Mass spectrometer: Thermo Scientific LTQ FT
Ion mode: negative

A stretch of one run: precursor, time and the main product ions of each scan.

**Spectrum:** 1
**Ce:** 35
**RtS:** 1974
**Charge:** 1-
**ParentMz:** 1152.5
# mass	relative abundance [%]
1106.3	100

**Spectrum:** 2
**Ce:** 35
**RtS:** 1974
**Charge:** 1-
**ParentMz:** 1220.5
# mass	relative abundance [%]
1174.1	100
1106.2	3

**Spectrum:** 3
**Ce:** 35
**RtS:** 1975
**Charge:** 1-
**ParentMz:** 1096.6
# mass	relative abundance [%]
1050.3	100
1049.7	8
1048.3	3

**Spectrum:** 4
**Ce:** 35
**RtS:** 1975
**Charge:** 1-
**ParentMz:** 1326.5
# mass	relative abundance [%]
1106.2	100
974.3	10
944.3	10
1107.2	5

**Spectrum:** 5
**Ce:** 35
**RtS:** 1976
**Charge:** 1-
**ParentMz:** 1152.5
# mass	relative abundance [%]
1106.3	100

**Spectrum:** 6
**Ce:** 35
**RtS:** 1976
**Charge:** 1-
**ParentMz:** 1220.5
# mass	relative abundance [%]
1174.1	100
1106.2	2

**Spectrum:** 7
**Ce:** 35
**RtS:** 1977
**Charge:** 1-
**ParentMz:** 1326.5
# mass	relative abundance [%]
1106.2	100
974.3	12
944.3	11
1107.3	6

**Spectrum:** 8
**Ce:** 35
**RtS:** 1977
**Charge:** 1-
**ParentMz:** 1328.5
# mass	relative abundance [%]
1106.3	100
1107.3	34
944.3	10
1108.3	10
974.3	9
975.4	3
945.4	3

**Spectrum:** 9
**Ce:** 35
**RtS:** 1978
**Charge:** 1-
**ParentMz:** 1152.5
# mass	relative abundance [%]
1106.2	100

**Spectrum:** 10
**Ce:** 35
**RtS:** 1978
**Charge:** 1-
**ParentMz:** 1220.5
# mass	relative abundance [%]
1174.1	100
1106.3	3

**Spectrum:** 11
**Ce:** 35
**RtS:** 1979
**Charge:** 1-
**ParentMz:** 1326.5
# mass	relative abundance [%]
1106.2	100
974.3	12
944.3	12
1107.3	7

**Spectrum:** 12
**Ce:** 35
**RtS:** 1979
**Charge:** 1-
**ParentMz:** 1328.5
# mass	relative abundance [%]
1106.3	100
1107.3	41
1108.3	12
974.2	10
944.3	9
945.3	4
975.3	4

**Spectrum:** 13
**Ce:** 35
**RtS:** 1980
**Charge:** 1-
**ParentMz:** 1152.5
# mass	relative abundance [%]
1106.2	100

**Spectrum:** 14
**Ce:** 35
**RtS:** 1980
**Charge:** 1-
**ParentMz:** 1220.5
# mass	relative abundance [%]
1174.1	100
1106.3	3

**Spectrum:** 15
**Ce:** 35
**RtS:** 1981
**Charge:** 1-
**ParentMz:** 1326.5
# mass	relative abundance [%]
1106.3	100
974.2	13
1107.3	11
944.3	10

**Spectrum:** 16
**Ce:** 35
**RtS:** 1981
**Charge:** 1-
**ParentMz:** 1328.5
# mass	relative abundance [%]
1106.3	100
1107.3	33
1108.2	12
944.3	10
974.3	8
975.3	4
945.3	3

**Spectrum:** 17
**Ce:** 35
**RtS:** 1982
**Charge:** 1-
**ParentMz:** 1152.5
# mass	relative abundance [%]
1106.3	100

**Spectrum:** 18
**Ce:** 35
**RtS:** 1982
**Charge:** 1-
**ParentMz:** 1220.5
# mass	relative abundance [%]
1174.1	100
1106.2	3

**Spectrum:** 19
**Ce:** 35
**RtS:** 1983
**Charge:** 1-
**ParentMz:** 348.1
# mass	relative abundance [%]
304.0	100
207.0	98
290.9	26
305.0	8
208.1	4

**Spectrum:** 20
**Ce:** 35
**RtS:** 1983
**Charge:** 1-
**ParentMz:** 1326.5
# mass	relative abundance [%]
1106.2	100
1107.3	15
944.2	11
974.3	11
975.3	2

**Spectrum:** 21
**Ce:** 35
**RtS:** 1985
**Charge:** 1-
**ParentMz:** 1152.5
# mass	relative abundance [%]
1106.2	100

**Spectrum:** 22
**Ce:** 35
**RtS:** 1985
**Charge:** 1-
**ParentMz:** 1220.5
# mass	relative abundance [%]
1174.2	100
1106.3	2

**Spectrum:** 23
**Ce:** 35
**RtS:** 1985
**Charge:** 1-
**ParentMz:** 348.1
# mass	relative abundance [%]
304.0	100
207.0	95
290.9	24
305.0	5
208.1	3
278.9	3

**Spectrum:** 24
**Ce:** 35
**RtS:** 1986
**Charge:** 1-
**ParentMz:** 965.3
# mass	relative abundance [%]
741.1	100
742.2	28
947.1	25
723.1	22
905.2	18
903.1	12
948.2	11
906.1	8
609.1	6
904.3	6
724.1	6
663.1	5
301.1	3
610.3	2
919.0	2

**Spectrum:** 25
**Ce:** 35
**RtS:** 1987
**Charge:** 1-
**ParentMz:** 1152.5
# mass	relative abundance [%]
1106.2	100

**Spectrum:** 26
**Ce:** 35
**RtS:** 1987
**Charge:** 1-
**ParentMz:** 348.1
# mass	relative abundance [%]
304.0	100
207.0	97
290.9	27
305.0	5
208.1	4
278.9	3

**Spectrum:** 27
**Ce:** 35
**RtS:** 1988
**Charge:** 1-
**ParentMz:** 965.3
# mass	relative abundance [%]
741.0	100
742.1	34
947.0	28
905.2	21
723.1	20
903.1	11
948.1	11
904.4	9
906.2	7
609.1	6
300.9	5
724.2	5
663.2	5
929.3	3
919.1	2
945.2	2

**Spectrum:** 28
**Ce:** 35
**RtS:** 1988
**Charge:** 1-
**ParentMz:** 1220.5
# mass	relative abundance [%]
1174.2	100
1106.5	2

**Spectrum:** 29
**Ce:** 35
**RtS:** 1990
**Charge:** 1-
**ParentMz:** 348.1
# mass	relative abundance [%]
206.9	100
304.0	87
290.8	25
305.1	6
207.9	5
278.8	2

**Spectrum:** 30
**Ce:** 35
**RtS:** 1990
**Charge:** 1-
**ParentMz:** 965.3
# mass	relative abundance [%]
741.1	100
742.2	29
947.1	26
723.1	21
905.1	18
903.2	12
948.2	11
906.2	9
724.2	7
904.4	7
609.2	6
663.1	6
301.1	5
919.1	3

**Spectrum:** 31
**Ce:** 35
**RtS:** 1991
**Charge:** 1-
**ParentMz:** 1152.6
# mass	relative abundance [%]
1106.2	100

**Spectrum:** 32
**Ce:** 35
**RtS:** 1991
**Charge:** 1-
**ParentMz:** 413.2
# mass	relative abundance [%]
353.1	100
371.1	62
209.1	16
354.2	14
372.2	7
276.8	6
191.0	5
393.6	5
365.3	4
344.1	2
367.0	2
366.1	2

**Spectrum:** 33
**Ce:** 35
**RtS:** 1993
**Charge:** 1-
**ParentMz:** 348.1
# mass	relative abundance [%]
206.9	100
304.1	94
290.9	26
305.1	6
208.0	5

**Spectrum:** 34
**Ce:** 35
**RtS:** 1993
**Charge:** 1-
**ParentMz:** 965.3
# mass	relative abundance [%]
741.1	100
742.2	33
947.1	26
723.1	21
905.1	14
903.1	12
948.2	11
906.2	9
904.4	9
609.1	8
724.0	7
301.0	5
919.1	4
823.1	4
663.4	3
929.1	3

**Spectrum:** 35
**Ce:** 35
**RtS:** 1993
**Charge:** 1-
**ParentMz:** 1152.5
# mass	relative abundance [%]
1106.2	100

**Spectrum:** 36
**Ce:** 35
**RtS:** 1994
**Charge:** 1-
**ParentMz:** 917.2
# mass	relative abundance [%]
741.1	100
742.0	28
723.1	16
755.1	6
724.2	4
756.2	2

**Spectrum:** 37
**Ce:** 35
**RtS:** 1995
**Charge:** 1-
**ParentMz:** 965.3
# mass	relative abundance [%]
741.0	100
742.2	37
947.0	29
905.1	18
723.1	18
948.1	12
903.2	11
906.0	9
904.2	8
609.1	7
724.1	7
663.2	5
301.0	5
919.1	5
823.1	4
819.0	2

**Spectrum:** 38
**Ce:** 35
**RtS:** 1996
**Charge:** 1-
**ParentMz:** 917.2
# mass	relative abundance [%]
741.1	100
742.2	33
723.0	16
755.1	6
724.1	6

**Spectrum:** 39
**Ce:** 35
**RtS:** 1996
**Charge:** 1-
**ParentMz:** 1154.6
# mass	relative abundance [%]
1108.4	100
1106.3	45
1107.4	28
1048.4	7

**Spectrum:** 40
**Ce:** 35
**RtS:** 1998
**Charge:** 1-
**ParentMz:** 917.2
# mass	relative abundance [%]
741.1	100
742.2	34
723.1	16
755.2	6
724.2	5

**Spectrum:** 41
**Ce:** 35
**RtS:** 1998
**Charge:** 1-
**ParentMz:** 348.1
# mass	relative abundance [%]
207.0	100
304.1	100
291.0	23
305.0	6
208.1	5
278.9	3

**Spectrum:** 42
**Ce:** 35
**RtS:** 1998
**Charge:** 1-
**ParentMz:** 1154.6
# mass	relative abundance [%]
1108.3	100
1106.3	33
1107.5	27
1048.5	8

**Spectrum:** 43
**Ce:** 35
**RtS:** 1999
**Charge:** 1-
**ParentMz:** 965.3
# mass	relative abundance [%]
741.1	100
742.1	27
947.1	26
723.2	23
905.2	17
903.2	11
919.0	8
948.3	8
609.1	5
906.2	5
301.0	5
917.3	4
663.2	4
724.1	3
699.0	3
823.3	3
920.1	3
600.4	3

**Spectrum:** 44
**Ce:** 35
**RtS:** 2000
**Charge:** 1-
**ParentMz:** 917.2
# mass	relative abundance [%]
741.0	100
742.1	30
723.1	17
755.0	5
724.2	5

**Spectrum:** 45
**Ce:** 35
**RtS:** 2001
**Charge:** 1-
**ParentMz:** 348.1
# mass	relative abundance [%]
207.0	100
304.0	99
290.8	27
305.0	6
278.8	3
208.1	3

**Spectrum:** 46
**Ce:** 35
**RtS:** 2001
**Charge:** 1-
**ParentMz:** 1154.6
# mass	relative abundance [%]
1108.2	100
1106.3	37
1107.4	26
1048.3	7

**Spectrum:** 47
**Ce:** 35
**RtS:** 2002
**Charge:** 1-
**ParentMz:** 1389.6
# mass	relative abundance [%]
1063.6	100
1065.3	64
1227.5	47
1371.6	42
1359.4	40
1320.2	37
1045.2	35
1344.9	24
1349.1	23
1083.2	23
1228.5	22
1329.1	21
1343.4	21
709.4	20
915.3	20
1386.7	17
1297.6	16
1109.2	16

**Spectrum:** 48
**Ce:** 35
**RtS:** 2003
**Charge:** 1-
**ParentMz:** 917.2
# mass	relative abundance [%]
741.1	100
742.1	30
723.1	15
755.1	5
724.1	5
756.1	2

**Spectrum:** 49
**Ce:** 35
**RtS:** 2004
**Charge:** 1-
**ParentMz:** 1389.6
# mass	relative abundance [%]
1063.4	100
1342.4	81
1367.6	62
1065.5	57
1255.4	50
1340.9	40
1064.7	34
1257.1	33
1047.5	33
1370.4	27
831.2	26
1243.2	24
1368.5	22
1228.3	20
1070.1	18
1014.1	17
417.0	17
1283.3	17

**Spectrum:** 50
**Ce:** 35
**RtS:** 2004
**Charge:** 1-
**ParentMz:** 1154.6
# mass	relative abundance [%]
1108.3	100
1106.3	73
1107.3	32
1048.4	9

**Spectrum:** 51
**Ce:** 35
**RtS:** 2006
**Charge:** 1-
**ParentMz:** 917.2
# mass	relative abundance [%]
741.1	100
742.1	32
723.1	17
755.1	6
724.1	5

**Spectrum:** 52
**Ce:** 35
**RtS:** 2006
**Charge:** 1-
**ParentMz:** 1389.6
# mass	relative abundance [%]
1368.0	100
1341.3	98
1063.7	68
1140.1	56
885.2	56
1355.9	53
1257.3	53
1355.2	36
735.4	34
916.1	33
1095.4	31
1046.9	31
773.2	28
1223.5	24
1344.4	24
1065.6	24
1345.5	23
1352.0	21

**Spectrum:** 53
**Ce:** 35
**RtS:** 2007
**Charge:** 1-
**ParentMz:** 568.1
# mass	relative abundance [%]
347.8	100
304.1	28
207.0	19
521.9	7
218.9	6
500.8	6
348.8	5
522.9	5
416.1	3
322.9	3
510.9	3
432.7	3
346.2	3
324.8	2
431.0	2
524.2	2
550.3	2
431.9	2

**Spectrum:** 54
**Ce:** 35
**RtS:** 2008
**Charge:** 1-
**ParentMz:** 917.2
# mass	relative abundance [%]
741.1	100
742.1	32
723.1	16
755.1	5
724.1	5

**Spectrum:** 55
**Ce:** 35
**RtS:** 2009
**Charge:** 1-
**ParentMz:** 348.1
# mass	relative abundance [%]
304.0	100
207.0	95
290.9	27
305.1	6
208.0	4
278.8	3

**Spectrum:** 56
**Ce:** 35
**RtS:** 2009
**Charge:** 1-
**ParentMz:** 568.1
# mass	relative abundance [%]
347.9	100
207.0	20
304.0	14
521.9	7
522.9	6
498.7	5
520.8	5
218.9	5
500.4	3
348.8	3
508.7	2
305.0	2

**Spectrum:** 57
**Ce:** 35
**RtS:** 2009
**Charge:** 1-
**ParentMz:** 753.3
# mass	relative abundance [%]
721.0	100

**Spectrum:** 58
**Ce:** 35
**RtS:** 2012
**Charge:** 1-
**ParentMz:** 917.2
# mass	relative abundance [%]
741.1	100
742.2	26
723.0	16
755.1	6
724.0	4
871.0	2

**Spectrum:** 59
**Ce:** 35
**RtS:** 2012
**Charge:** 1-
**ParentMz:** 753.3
# mass	relative abundance [%]
721.1	100
705.7	4
674.2	4
675.1	3
706.8	3
721.8	2

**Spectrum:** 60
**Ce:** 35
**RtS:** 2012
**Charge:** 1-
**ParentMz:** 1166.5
# mass	relative abundance [%]
1120.3	100
1005.8	10
1118.2	9
1119.6	9
1006.8	3

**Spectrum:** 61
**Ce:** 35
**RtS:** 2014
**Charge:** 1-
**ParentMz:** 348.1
# mass	relative abundance [%]
304.0	100
207.0	97
290.8	27
305.1	6
208.0	3
278.9	3

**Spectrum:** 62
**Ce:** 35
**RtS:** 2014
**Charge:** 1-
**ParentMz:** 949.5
# mass	relative abundance [%]
787.4	100
788.4	52
751.3	29
769.4	16
931.3	16
741.1	15
752.3	10
932.4	9
913.2	8
607.3	7
625.3	5
742.0	4
902.7	4
743.2	3
571.3	2
733.3	2
724.0	2

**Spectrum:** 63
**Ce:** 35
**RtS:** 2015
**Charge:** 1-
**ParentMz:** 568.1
# mass	relative abundance [%]
348.0	100
207.0	23
304.0	12
523.0	8
500.9	6
347.4	6
520.2	6
432.6	5
498.8	5
522.2	4
349.0	4
218.9	4
264.8	3
325.0	3
521.3	2
387.8	2
416.7	2

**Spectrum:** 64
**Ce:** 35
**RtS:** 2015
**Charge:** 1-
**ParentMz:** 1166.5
# mass	relative abundance [%]
1120.2	100
1005.8	13
1006.8	6
1118.3	5

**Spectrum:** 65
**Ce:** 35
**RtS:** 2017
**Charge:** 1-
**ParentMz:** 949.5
# mass	relative abundance [%]
787.4	100
788.3	46
751.3	27
931.4	20
752.4	13
932.4	9
769.3	9
607.3	8
913.3	6
741.1	5
770.5	5
608.4	3
625.4	3
914.4	3
742.2	2
589.3	2
733.3	2

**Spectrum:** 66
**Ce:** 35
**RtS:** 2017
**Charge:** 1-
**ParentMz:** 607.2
# mass	relative abundance [%]
563.1	100
385.0	8
561.9	5
559.9	4
560.7	3
386.0	3
539.0	3
537.7	2
348.8	2

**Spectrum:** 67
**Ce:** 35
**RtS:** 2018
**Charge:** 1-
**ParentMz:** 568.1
# mass	relative abundance [%]
347.9	100
207.1	19
303.9	18
521.7	5
522.9	5
348.8	4
500.8	3
508.8	3
520.6	3
548.9	2
218.9	2

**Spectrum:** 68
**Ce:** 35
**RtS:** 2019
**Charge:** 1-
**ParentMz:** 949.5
# mass	relative abundance [%]
787.2	100
788.4	39
751.2	25
931.3	15
769.4	14
607.2	9
913.3	8
932.4	7
752.4	7
770.3	5
625.2	3
914.4	2

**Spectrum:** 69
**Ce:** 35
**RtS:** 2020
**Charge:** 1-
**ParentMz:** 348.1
# mass	relative abundance [%]
304.0	100
207.0	94
291.0	22
305.1	7
208.1	3
278.9	3

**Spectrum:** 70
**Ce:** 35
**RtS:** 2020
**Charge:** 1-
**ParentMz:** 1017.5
# mass	relative abundance [%]
971.2	100

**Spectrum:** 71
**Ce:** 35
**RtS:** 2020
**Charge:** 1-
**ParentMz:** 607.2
# mass	relative abundance [%]
563.0	100
561.2	6
560.0	5
564.1	4
539.0	3
385.1	2

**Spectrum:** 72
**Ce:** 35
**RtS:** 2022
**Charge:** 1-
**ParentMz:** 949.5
# mass	relative abundance [%]
787.3	100
788.3	38
751.2	21
931.3	17
752.3	8
769.3	8
913.2	7
932.3	6
607.3	5
625.3	4
770.3	4
608.4	3
571.3	2

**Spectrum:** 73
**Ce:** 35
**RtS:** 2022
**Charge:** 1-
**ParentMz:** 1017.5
# mass	relative abundance [%]
971.3	100

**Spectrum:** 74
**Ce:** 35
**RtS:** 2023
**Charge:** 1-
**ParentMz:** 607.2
# mass	relative abundance [%]
563.0	100
559.8	13
560.8	9
385.3	8
561.8	7
539.6	5
588.8	4
386.0	3
563.7	3
470.3	3
538.4	2
523.0	2
584.2	2
